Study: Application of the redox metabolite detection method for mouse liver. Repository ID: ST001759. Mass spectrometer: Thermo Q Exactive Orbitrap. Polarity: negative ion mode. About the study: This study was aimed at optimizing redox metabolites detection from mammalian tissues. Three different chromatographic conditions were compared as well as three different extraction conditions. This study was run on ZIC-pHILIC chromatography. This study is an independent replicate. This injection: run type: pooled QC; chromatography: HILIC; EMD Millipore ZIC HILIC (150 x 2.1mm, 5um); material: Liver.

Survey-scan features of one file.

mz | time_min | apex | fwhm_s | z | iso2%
103.004 | 4.07 | 2.6e5 | 9 | - | -
233.155 | 4.07 | 2.6e5 | 4 | - | -
395.174 | 4.09 | 2.5e5 | 4 | - | -
813.926 | 4.09 | 3.9e5 | 12 | - | -
395.995 | 4.09 | 3.6e5 | 4 | - | -
343.968 | 4.09 | 2.5e5 | 6 | - | -
432.921 | 4.09 | 1.9e5 | 4 | - | -
269.249 | 4.09 | 1.7e5 | 6 | - | -
352.981 | 4.09 | 1.7e5 | 7 | - | -
257.955 | 4.09 | 1.7e5 | 7 | - | -
241.974 | 4.12 | 2.4e5 | 4 | - | -
87.009 | 4.12 | 1.3e5 | 19 | - | -
372.957 | 4.12 | 1.2e5 | 15 | - | -
394.916 | 4.14 | 1.7e5 | 5 | - | -
350.964 | 4.14 | 1.2e5 | 3 | - | -
122.025 | 4.14 | 9.6e4 | 10 | - | -
472.942 | 4.14 | 9.5e4 | 4 | - | -
177.092 | 4.17 | 1.4e5 | 9 | - | -
171.103 | 4.17 | 1.4e5 | 245 | - | -
228.205 | 4.17 | 1.2e5 | 91 | - | -
257.951 | 4.17 | 1.1e5 | 4 | - | -
223.028 | 4.17 | 1.0e5 | 6 | - | -
249.149 | 4.17 | 8.7e4 | 4 | - | -
399.961 | 4.17 | 7.4e4 | 4 | - | -
834.904 | 4.19 | 1.7e5 | 24 | - | -
284.268 | 4.19 | 1.5e5 | 45 | - | -
395.175 | 4.19 | 9.3e4 | 4 | - | -
532.946 | 4.19 | 6.7e4 | 9 | - | -
345.087 | 4.19 | 5.7e4 | 4 | - | -
693.129 | 4.19 | 5.3e4 | 10 | - | -
417.951 | 4.22 | 1.4e5 | 23 | - | -
239.202 | 4.22 | 7.8e4 | 3 | - | -
307.003 | 4.22 | 7.0e4 | 3 | - | -
279.233 | 4.24 | 3.9e5 | 98 | - | -
339.200 | 4.24 | 3.7e5 | 104 | 1 | -
584.978 | 4.24 | 2.2e5 | 15 | - | -
707.144 | 4.24 | 1.7e5 | 15 | - | -
735.176 | 4.24 | 1.3e5 | 7 | - | -
179.989 | 4.24 | 1.3e5 | 123 | - | -
200.174 | 4.24 | 1.1e5 | 78 | - | -
